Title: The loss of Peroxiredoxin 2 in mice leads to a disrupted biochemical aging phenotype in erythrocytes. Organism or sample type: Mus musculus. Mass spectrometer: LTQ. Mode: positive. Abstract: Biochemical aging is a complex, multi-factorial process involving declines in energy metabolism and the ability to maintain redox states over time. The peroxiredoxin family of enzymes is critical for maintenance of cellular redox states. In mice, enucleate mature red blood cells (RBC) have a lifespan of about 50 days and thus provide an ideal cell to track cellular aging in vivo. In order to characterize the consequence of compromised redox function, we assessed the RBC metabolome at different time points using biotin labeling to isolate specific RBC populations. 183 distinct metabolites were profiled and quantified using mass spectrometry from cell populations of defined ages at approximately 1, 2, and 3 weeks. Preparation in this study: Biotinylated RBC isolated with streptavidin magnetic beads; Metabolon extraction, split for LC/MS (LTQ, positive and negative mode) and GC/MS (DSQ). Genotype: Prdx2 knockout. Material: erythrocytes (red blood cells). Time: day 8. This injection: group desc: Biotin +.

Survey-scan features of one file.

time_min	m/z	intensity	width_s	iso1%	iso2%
6.28	250.2	2.3e4	4	-	-
6.28	549.4	2.2e4	2	-	-
6.28	429.5	2.1e4	3	-	-
6.28	723.1	2.0e4	2	-	-
6.28	906.3	1.9e4	3	-	-
6.28	702.3	1.9e4	2	-	-
6.28	400.7	1.9e4	3	-	-
6.28	716.5	1.7e4	1	-	-
6.28	880.2	1.6e4	2	-	-
6.28	837.2	2.8e4	3	-	-
6.28	267.0	2.7e4	4	-	-
6.28	502.2	2.4e4	4	-	-
6.28	822.8	1.7e4	4	-	-
6.28	568.6	1.1e4	6	-	-
6.29	812.3	6.9e4	4	-	-
6.29	219.0	4.1e4	16	-	-
6.29	296.0	2.8e4	11	-	-
6.30	327.0	3.0e4	2	-	-
6.30	272.1	2.5e4	19	-	-
6.30	305.1	2.3e4	4	-	-
6.30	393.2	1.9e4	4	-	-
6.30	158.2	1.8e4	37	-	-
6.30	326.1	1.7e4	5	-	-
6.30	610.0	1.6e4	2	-	-
6.30	140.2	4.0e4	2	-	-
6.30	320.7	2.4e4	3	-	-
6.30	319.7	2.4e4	7	-	-
6.30	505.1	2.3e4	2	-	-
6.30	311.0	2.3e4	4	-	-
6.30	241.1	2.2e4	10	-	-
6.30	340.2	1.8e4	13	-	-
6.30	275.1	1.6e4	12	-	-
6.30	342.1	1.4e4	4	-	-
6.30	380.7	1.0e4	3	-	-
6.31	104.2	7.6e4	2	-	-
6.31	231.0	3.5e4	5	-	-
6.31	306.4	2.9e4	3	-	-
6.31	132.2	2.6e4	25	-	-
6.31	248.0	2.3e4	10	-	-
6.31	289.0	2.2e4	5	-	-
6.31	118.2	2.0e4	36	-	-
6.31	116.2	1.9e4	37	-	-
6.31	277.0	1.7e4	7	-	-
6.31	276.0	1.7e4	6	-	-
6.31	431.8	1.4e4	4	-	-
6.31	429.0	1.2e4	2	-	-
6.32	251.0	2.9e4	25	-	-
6.32	215.1	2.8e4	12	-	-
6.32	399.3	1.9e4	9	-	-
6.32	229.1	8.6e4	6	-	-
6.32	224.0	5.5e4	31	-	-
6.32	193.2	4.9e4	16	-	-
6.32	192.0	4.1e4	22	-	-
6.32	325.3	3.7e4	18	-	-
6.32	299.0	3.2e4	13	-	-
6.32	188.0	3.2e4	21	-	-
6.32	341.2	1.3e4	6	-	-
6.32	389.9	1.2e4	1	-	-
6.32	406.7	1.1e4	6	-	-
6.33	190.1	2.7e4	29	-	-
6.33	146.1	2.6e4	25	-	-
6.33	230.1	2.4e4	16	-	-
6.33	274.0	2.3e4	6	-	-
6.33	364.1	1.1e4	2	-	-
6.34	203.0	8.1e4	25	-	-
6.34	216.1	2.9e4	16	-	-
6.34	336.1	2.3e4	8	-	-
6.34	309.9	2.2e4	8	-	-
6.34	148.2	4.6e4	20	-	-
6.34	220.0	4.1e4	10	-	-
6.34	247.1	3.3e4	5	-	-
6.34	257.1	3.2e4	12	-	-
6.34	262.0	2.6e4	17	-	-
6.34	243.1	2.0e4	12	-	-
6.34	144.2	1.7e4	20	-	-
6.34	306.0	1.6e4	3	-	-
6.34	335.0	1.2e4	4	-	-
6.35	147.1	7.7e4	18	-	-
6.35	171.2	7.4e4	24	-	-
6.35	309.0	3.5e4	10	-	-
6.35	285.1	3.3e4	11	-	-
6.35	287.0	2.8e4	10	-	-
6.35	142.2	1.6e4	9	-	-
6.35	458.1	1.1e4	2	-	-
6.36	185.1	8.4e4	20	-	-
6.36	209.1	5.6e4	16	-	-
6.36	245.1	4.6e4	16	-	-
6.36	298.0	3.8e4	11	-	-
6.36	133.1	2.8e4	36	-	-
6.36	225.0	2.8e4	34	-	-
6.36	292.1	2.4e4	8	-	-
6.36	253.1	2.2e4	10	-	-
6.36	238.1	2.2e4	14	-	-
6.36	321.0	1.4e4	3	-	-
6.36	404.4	1.3e4	2	-	-
6.36	405.6	1.2e4	3	-	-
6.36	540.2	1.1e4	4	-	-
6.36	150.1	8.2e4	40	-	-
6.36	136.1	6.8e4	20	-	-
6.36	526.2	2.8e4	13	-	-
6.36	227.1	2.4e4	17	-	-
6.36	303.0	1.6e4	2	-	-
6.36	335.2	1.3e4	4	-	-
6.36	384.2	1.2e4	6	-	-
6.36	359.9	1.1e4	2	-	-
6.37	162.1	3.7e4	20	-	-
6.37	311.9	1.8e4	10	-	-
6.37	339.5	1.6e4	4	-	-
6.37	390.3	1.5e4	3	-	-
6.38	806.1	2.0e4	3	-	-
6.38	128.2	1.7e4	14	-	-
6.38	265.1	1.4e4	11	-	-
6.38	367.1	1.1e4	4	-	-
6.38	343.2	1.3e4	5	-	-
6.38	315.9	1.3e4	9	-	-
6.39	170.1	4.9e4	23	-	-
6.39	256.1	3.1e4	29	-	-
6.39	264.1	1.9e4	6	-	-
6.39	312.2	1.7e4	3	-	-
6.39	356.3	1.3e4	4	-	-
6.40	527.1	1.9e4	4	-	-
6.40	804.1	1.6e4	3	-	-
6.40	806.7	1.2e4	3	-	-
6.40	321.4	1.1e4	5	-	-
6.41	468.8	1.4e4	15	-	-
6.41	331.8	1.2e4	2	-	-
6.41	408.3	1.1e4	2	-	-
6.41	259.8	4.7e4	19	-	-
6.41	369.3	2.4e4	8	-	-
6.41	496.6	1.4e4	4	-	-
6.42	134.2	2.7e4	31	-	-
6.42	319.3	1.0e4	4	-	-
6.42	330.3	2.0e4	4	-	-
6.42	540.2	1.3e4	6	-	-
6.43	222.0	3.0e4	21	-	-
6.44	250.0	1.9e4	19	-	-
6.45	138.2	2.5e4	26	-	-
6.46	409.5	3.3e4	3	-	-
6.47	805.7	2.2e4	7	-	-
6.47	417.1	1.2e4	2	-	-
6.49	482.8	2.1e4	9	-	-
6.50	145.1	2.6e4	39	-	-
6.51	120.2	1.8e4	34	-	-
6.51	315.0	1.1e4	5	-	-
6.52	296.8	2.1e4	2	-	-
6.53	278.3	3.6e4	9	-	-
6.53	126.1	2.3e4	3	-	-
6.53	336.1	1.6e4	3	-	-
6.53	156.1	1.5e4	17	-	-
6.53	306.8	1.4e4	5	-	-
6.53	805.1	2.4e4	7	39	24
6.53	370.4	1.1e4	9	-	-
6.54	131.1	2.3e4	48	-	-
6.55	329.2	1.3e4	5	-	-
6.56	122.2	1.5e4	37	-	-
6.56	265.9	1.4e4	5	-	-
6.57	343.8	1.1e4	3	-	-
6.57	370.3	1.0e4	4	-	-
6.57	296.8	1.2e4	9	-	-
6.59	125.2	1.5e4	38	-	-
6.62	410.6	1.7e4	3	-	-
6.67	106.2	1.1e4	21	-	-
6.69	209.1	3.4e4	11	-	-
6.71	195.2	8.5e4	16	-	-
6.73	410.8	1.9e4	4	-	-
6.73	410.4	1.4e4	5	-	-
6.79	410.1	1.4e4	5	-	-
6.82	804.9	1.4e4	4	-	-
6.88	209.2	2.6e4	13	-	-
6.90	410.6	1.5e4	7	-	-
6.99	411.1	2.4e4	10	-	-
7.01	412.0	1.1e4	6	-	-
7.02	336.8	2.2e4	7	-	-
7.10	411.9	1.5e4	4	-	-
7.19	411.0	1.8e4	3	-	-
7.22	805.5	1.2e4	10	-	-
7.25	411.6	1.9e4	8	-	-
7.33	410.7	2.3e4	2	-	-
7.36	370.4	1.2e4	4	-	-
7.37	804.8	1.2e4	2	-	-
